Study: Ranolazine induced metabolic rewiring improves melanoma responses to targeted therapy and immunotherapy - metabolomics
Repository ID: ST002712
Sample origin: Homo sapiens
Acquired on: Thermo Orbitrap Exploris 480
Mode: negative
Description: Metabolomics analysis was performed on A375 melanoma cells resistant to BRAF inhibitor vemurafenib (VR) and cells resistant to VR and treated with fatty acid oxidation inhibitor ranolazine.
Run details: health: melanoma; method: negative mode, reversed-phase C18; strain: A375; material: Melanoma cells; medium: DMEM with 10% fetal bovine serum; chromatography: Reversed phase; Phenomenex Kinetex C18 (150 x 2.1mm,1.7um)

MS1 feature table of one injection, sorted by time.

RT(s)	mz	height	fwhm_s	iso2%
226	593.373	2.8e5	5	-
226	103.004	2.8e5	4	-
226	231.087	2.7e5	3	-
226	168.034	2.3e5	2	-
226	673.482	2.2e5	1	-
226	95.952	2.1e5	3	-
226	671.215	1.6e5	2	-
226	143.071	1.6e5	51	-
226	808.512	1.3e5	3	-
226	273.098	1.3e5	4	-
226	116.035	1.3e5	2	-
226	259.119	1.2e5	4	-
226	525.108	1.2e5	2	-
226	421.309	1.2e5	4	-
226	171.066	1.1e5	4	-
226	229.916	1.1e5	2	-
226	484.131	9.2e4	2	-
226	99.009	8.9e4	5	-
226	712.492	8.4e4	2	-
226	189.077	8.2e4	3	-
226	96.064	8.2e4	3	-
226	721.501	8.1e4	4	-
226	217.108	7.8e4	3	-
226	189.059	7.7e4	3	-
226	237.098	7.7e4	6	-
226	202.047	7.6e4	2	-
226	227.093	7.5e4	4	-
226	240.077	7.4e4	18	-
226	158.082	6.7e4	4	-
226	901.581	6.5e4	2	-
226	247.119	6.5e4	4	-
226	261.098	6.3e4	3	-
226	247.082	6.3e4	2	-
226	145.026	5.8e4	1	-
226	216.063	5.8e4	1	-
226	199.098	5.8e4	7	-
226	132.030	5.4e4	2	-
226	911.566	5.4e4	2	-
226	593.406	5.2e4	1	-
226	746.514	7.1e5	3	-
226	305.197	5.7e5	6	7
226	375.082	5.5e5	1	-
226	810.529	4.8e5	3	-
226	774.529	4.1e5	2	-
226	812.546	3.5e5	2	-
226	470.152	3.2e5	2	-
226	215.092	3.2e5	3	-
226	448.111	3.2e5	1	-
226	227.400	2.5e5	2	-
226	758.498	2.2e5	2	-
226	87.617	1.5e5	2	-
226	232.925	1.4e5	3	-
226	365.164	1.4e5	8	-
226	832.513	1.4e5	3	-
226	617.482	1.3e5	4	-
226	785.670	1.2e5	4	-
226	170.007	1.2e5	2	-
226	189.040	1.2e5	5	-
226	761.954	1.1e5	3	-
226	229.072	1.0e5	3	-
226	231.124	9.7e4	2	-
226	598.137	9.4e4	2	-
226	580.362	9.4e4	2	-
226	185.082	8.5e4	6	-
226	271.119	8.3e4	3	-
226	732.482	8.3e4	2	-
226	203.092	8.2e4	2	-
226	201.113	8.1e4	7	-
226	426.125	8.0e4	1	-
226	306.083	7.4e4	2	-
226	297.244	7.4e4	8	-
226	720.916	7.2e4	2	-
226	84.502	7.2e4	2	-
226	289.129	7.1e4	4	-
226	317.124	6.9e4	4	-
226	945.569	6.9e4	3	-
226	241.108	6.9e4	4	-
226	606.135	6.7e4	2	-
226	169.051	6.6e4	4	-
226	418.344	6.5e4	5	-
226	281.249	6.1e4	11	-
226	800.545	6.0e4	3	-
226	275.114	6.0e4	5	-
226	199.061	5.9e4	5	-
226	156.001	5.9e4	2	-
226	87.728	5.9e4	2	-
226	239.060	5.9e4	5	-
226	470.261	5.9e4	3	-
226	124.007	5.8e4	2	-
226	213.017	5.6e4	2	-
226	583.377	5.5e4	2	-
227	160.936	6.5e5	2	-
227	764.524	5.9e5	3	11
227	351.203	5.7e5	3	-
227	403.307	5.2e5	4	-
227	641.370	3.6e5	3	-
227	299.099	3.5e5	6	-
227	772.530	3.1e5	3	-
227	445.354	2.4e5	2	-
227	687.579	2.3e5	3	-
227	145.051	2.1e5	3	-
227	738.508	1.9e5	3	-
227	431.338	1.7e5	2	-
227	243.124	1.2e5	3	-
227	377.299	1.2e5	3	-
227	791.541	1.1e5	4	-
227	720.498	1.1e5	3	-
227	784.514	1.1e5	2	-
227	452.278	1.1e5	3	-
227	229.108	1.0e5	4	-
227	93.001	9.5e4	5	-
227	411.170	9.4e4	3	-
227	856.511	8.2e4	3	-
227	341.109	8.0e4	2	-
227	161.936	7.9e4	1	-
227	607.422	7.8e4	3	-
227	789.528	6.4e4	4	-
227	524.278	5.7e4	2	-
227	131.071	5.6e4	6	-
227	257.139	5.6e4	5	-
227	194.906	7.3e5	1	-
227	208.935	1.8e5	1	-
227	173.082	1.7e5	3	-
227	757.915	1.7e5	2	-
227	478.294	1.5e5	3	-
227	500.278	7.7e4	2	-
227	240.081	6.6e4	5	-
227	210.932	6.4e4	1	-
227	89.024	7.2e5	21	-
227	146.966	5.0e5	1	-
227	172.958	2.7e5	3	-
227	75.009	2.6e5	3	-
227	187.098	1.9e5	3	-
227	790.537	1.4e5	4	-
227	171.048	1.1e5	14	-
227	782.496	1.1e5	3	-
227	179.056	9.1e4	15	-
227	136.863	7.1e4	5	-
227	858.527	7.1e4	3	-
228	180.924	6.6e5	1	-
228	182.922	3.0e5	1	-
228	132.868	2.4e5	4	-
228	482.255	1.7e5	2	-
228	134.865	1.4e5	5	-
228	134.866	9.5e4	1	-
228	104.954	8.9e4	4	-
228	241.075	7.6e4	13	-
228	144.923	6.0e4	3	-
228	334.951	5.5e4	1	-
228	276.992	4.2e5	1	-
228	344.979	2.2e5	1	-
228	100.934	1.9e5	3	-
228	508.985	1.7e5	1	-
228	426.982	1.7e5	1	-
228	262.976	1.5e5	1	-
228	227.402	1.0e5	3	-
228	412.967	9.9e4	1	-
228	125.899	9.9e4	6	-
228	157.012	8.8e4	1	-
228	134.047	8.6e4	3	-
228	387.026	6.3e5	1	-
228	373.010	5.9e5	1	-
228	209.004	5.3e5	1	-
228	358.995	3.9e5	1	-
228	455.014	3.1e5	1	-
228	129.976	3.0e5	1	-
228	440.998	2.5e5	1	-
228	469.029	2.5e5	1	-
228	128.005	2.1e5	2	-
228	234.976	1.8e5	1	-
228	537.017	1.7e5	1	-
228	194.989	1.5e5	1	-
228	143.991	8.5e4	2	-
228	236.971	7.0e4	2	-
228	235.974	6.8e4	2	-
228	348.966	6.4e4	1	-
228	124.002	6.3e4	1	-
228	320.997	6.0e4	1	-
228	171.028	5.5e4	1	-
228	129.006	5.5e4	1	-
228	156.991	3.5e5	2	-
228	168.003	1.5e5	2	-
228	403.140	7.4e4	2	-
228	142.975	6.3e4	2	-
229	157.087	1.7e5	38	-
229	482.756	1.1e5	3	-
229	174.002	8.5e4	2	-
229	229.145	6.0e4	6	-
229	171.103	2.6e5	48	-
229	115.040	2.4e5	28	-
229	199.897	1.9e5	1	-
229	118.924	1.7e5	1	-
229	501.665	1.5e5	2	-
229	173.956	9.6e4	4	-
229	243.160	7.5e4	1	-
229	96.960	6.8e5	2	-
229	276.875	4.0e5	1	-
229	272.883	2.6e5	1	-
229	274.879	2.0e5	1	-
229	200.893	1.6e5	1	-
